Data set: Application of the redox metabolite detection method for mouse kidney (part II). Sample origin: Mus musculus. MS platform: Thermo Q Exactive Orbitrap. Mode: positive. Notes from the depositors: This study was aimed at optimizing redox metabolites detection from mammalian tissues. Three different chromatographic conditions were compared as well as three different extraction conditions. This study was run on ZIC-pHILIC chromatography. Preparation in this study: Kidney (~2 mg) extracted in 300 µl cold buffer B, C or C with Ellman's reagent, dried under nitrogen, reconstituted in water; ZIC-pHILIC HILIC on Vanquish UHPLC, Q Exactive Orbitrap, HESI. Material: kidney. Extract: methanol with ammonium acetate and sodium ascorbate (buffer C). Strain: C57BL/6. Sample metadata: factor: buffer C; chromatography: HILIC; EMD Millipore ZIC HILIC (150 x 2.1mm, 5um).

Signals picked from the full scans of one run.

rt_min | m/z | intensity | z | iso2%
10.46 | 490.074 | 3.2e6 | 1 | -
10.50 | 284.079 | 1.4e6 | 1 | -
10.53 | 270.064 | 4.3e6 | 1 | 5
10.57 | 142.026 | 2.1e7 | 1 | 1
10.57 | 262.139 | 8.6e6 | 1 | 1
10.57 | 283.045 | 6.6e6 | 1 | 2
10.57 | 164.008 | 1.7e6 | - | -
10.57 | 424.065 | 1.7e6 | 1 | -
10.57 | 305.027 | 1.6e6 | - | -
10.68 | 314.074 | 1.0e7 | 1 | 2
10.68 | 335.135 | 1.2e6 | 1 | -
10.71 | 338.076 | 6.9e6 | 1 | -
10.75 | 295.059 | 1.8e6 | 1 | -
10.79 | 437.134 | 7.9e6 | 1 | 3
10.79 | 276.155 | 1.7e6 | 1 | -
10.79 | 249.144 | 1.5e6 | 1 | -
10.79 | 223.075 | 1.2e6 | 1 | -
10.82 | 104.107 | 1.2e7 | - | -
10.82 | 290.134 | 1.1e7 | 1 | 1
10.82 | 219.134 | 7.1e6 | 1 | -
10.82 | 247.140 | 3.0e6 | 1 | -
10.82 | 268.048 | 2.0e6 | 1 | 3
10.82 | 268.102 | 1.8e6 | 1 | -
10.86 | 257.089 | 1.8e6 | 1 | -
10.86 | 324.059 | 1.5e6 | 1 | -
10.86 | 319.197 | 1.3e6 | 1 | -
10.86 | 561.193 | 1.1e6 | 1 | -
10.89 | 231.011 | 1.1e7 | 1 | 1
10.89 | 203.052 | 8.4e6 | 1 | -
10.89 | 389.132 | 6.5e6 | 1 | 2
10.89 | 383.116 | 6.0e6 | 1 | 3
10.89 | 447.068 | 4.0e6 | 1 | 3
10.89 | 305.145 | 3.2e6 | 1 | -
10.89 | 198.097 | 2.8e6 | 1 | -
10.89 | 226.055 | 2.3e6 | 1 | -
10.89 | 246.985 | 1.6e6 | - | -
10.89 | 300.074 | 1.3e6 | 1 | 9
10.93 | 365.083 | 5.1e6 | 1 | 3
10.93 | 285.121 | 3.8e6 | 1 | -
10.93 | 557.122 | 3.4e6 | 1 | 8
10.93 | 289.186 | 1.7e6 | 1 | -
10.96 | 291.155 | 3.0e6 | 1 | -
10.96 | 275.160 | 1.7e6 | 1 | -
11.00 | 104.107 | 1.2e8 | - | -
11.00 | 319.161 | 3.6e6 | 1 | 3
11.00 | 405.009 | 3.5e6 | 1 | -
11.00 | 584.089 | 1.8e6 | 1 | -
11.04 | 253.118 | 2.1e6 | 1 | -
11.07 | 484.117 | 5.6e6 | 1 | 9
11.07 | 276.119 | 1.8e6 | 1 | -
11.14 | 104.107 | 2.1e8 | - | -
11.14 | 358.113 | 2.5e7 | 1 | 3
11.14 | 380.095 | 4.7e6 | 1 | 3
11.14 | 386.047 | 1.9e6 | 1 | -
11.14 | 405.161 | 1.1e6 | 1 | -
11.18 | 364.065 | 1.8e7 | 1 | 2
11.18 | 291.129 | 4.1e6 | 1 | 7
11.18 | 104.110 | 1.5e6 | - | -
11.18 | 104.103 | 1.3e6 | - | -
11.18 | 396.069 | 1.2e6 | 1 | -
11.22 | 277.150 | 1.6e6 | 1 | -
11.24 | 744.082 | 4.9e6 | 1 | 7
11.25 | 104.107 | 2.6e8 | 1 | -
11.25 | 105.110 | 1.6e7 | 1 | -
11.25 | 309.165 | 1.5e6 | 1 | -
11.25 | 372.545 | 1.1e6 | 2 | -
11.29 | 123.055 | 2.3e6 | 1 | -
11.29 | 205.154 | 1.3e6 | 1 | -
11.32 | 277.103 | 3.9e7 | 1 | 1
11.32 | 427.095 | 3.9e7 | 1 | 8
11.32 | 449.077 | 3.8e6 | 1 | 8
11.32 | 205.118 | 3.6e6 | 1 | -
11.32 | 104.103 | 1.9e6 | - | -
11.40 | 370.073 | 2.1e6 | 1 | 9
11.43 | 243.074 | 1.8e7 | 1 | 1
11.43 | 485.141 | 1.3e6 | 1 | -
11.47 | 265.056 | 2.4e6 | 1 | -
11.50 | 311.102 | 5.2e6 | 1 | 5
11.50 | 292.113 | 1.5e6 | 1 | -
11.50 | 192.050 | 1.1e6 | 1 | -
11.58 | 191.103 | 1.3e6 | 1 | -
11.65 | 258.110 | 1.1e7 | 1 | -
11.65 | 148.060 | 2.4e6 | - | -
11.65 | 175.144 | 2.0e6 | - | -
11.65 | 162.112 | 1.7e6 | - | -
11.69 | 104.107 | 3.8e7 | - | -
11.69 | 323.145 | 1.3e6 | 1 | -
11.76 | 242.642 | 1.2e6 | 2 | -
11.83 | 613.160 | 3.4e6 | 1 | 9
12.01 | 203.150 | 4.4e6 | 1 | -
12.01 | 556.138 | 1.2e6 | 1 | 9
12.09 | 309.165 | 1.4e6 | 1 | -
12.52 | 298.187 | 2.0e6 | 1 | -
12.78 | 405.009 | 2.4e6 | 1 | 3
12.78 | 598.068 | 2.0e6 | 1 | 5
12.78 | 603.024 | 1.1e6 | 1 | 7
12.81 | 189.160 | 1.5e7 | 1 | -
12.89 | 258.110 | 2.8e6 | - | -
12.89 | 116.071 | 2.2e6 | 1 | -
12.89 | 133.097 | 2.1e6 | 1 | -
12.92 | 191.139 | 1.5e6 | 1 | -
13.07 | 347.229 | 1.4e6 | 1 | -
13.25 | 258.110 | 1.1e6 | - | -
13.36 | 161.128 | 3.3e6 | - | -
13.47 | 161.128 | 3.4e6 | 1 | -
13.69 | 325.160 | 1.4e6 | 1 | -
13.83 | 147.113 | 1.9e6 | - | -
14.09 | 147.113 | 1.8e7 | 1 | -
14.09 | 130.086 | 5.8e6 | 1 | -
14.16 | 169.095 | 1.2e6 | - | -
14.29 | 246.181 | 6.3e6 | 1 | 1
14.46 | 255.097 | 1.4e6 | 1 | -
14.74 | 175.119 | 5.4e7 | 1 | -
14.84 | 185.127 | 2.7e6 | - | -
18.66 | 128.953 | 1.3e6 | - | -
18.73 | 165.087 | 1.3e6 | - | -
19.60 | 552.810 | 1.4e6 | 1 | -
19.60 | 402.882 | 1.1e6 | - | -
19.63 | 446.846 | 2.7e6 | 1 | 3
19.63 | 380.874 | 2.6e6 | - | -
19.63 | 296.918 | 1.5e6 | - | -
19.65 | 318.900 | 2.1e6 | 1 | -
19.68 | 128.953 | 4.1e7 | - | -
19.68 | 486.838 | 1.3e6 | 1 | 6
19.75 | 234.917 | 1.1e7 | - | -
19.75 | 168.946 | 7.1e6 | 1 | 1
19.75 | 274.910 | 7.0e6 | - | -
19.75 | 340.882 | 4.0e6 | 1 | -
19.78 | 424.864 | 1.2e6 | 1 | 3
20.05 | 250.891 | 1.7e6 | 1 | 7
20.05 | 290.884 | 1.2e6 | - | -
20.07 | 144.927 | 5.1e6 | 1 | 7
20.07 | 160.901 | 2.5e6 | - | -
20.07 | 184.920 | 1.1e6 | - | -
20.12 | 266.865 | 1.2e6 | 1 | 14
20.17 | 176.875 | 3.0e6 | - | -
20.17 | 282.839 | 1.2e6 | 1 | 21
20.20 | 160.901 | 4.8e6 | 1 | 1
20.50 | 176.875 | 1.2e7 | 1 | 22
20.52 | 314.787 | 1.7e6 | - | -
20.60 | 94.930 | 3.5e6 | - | -
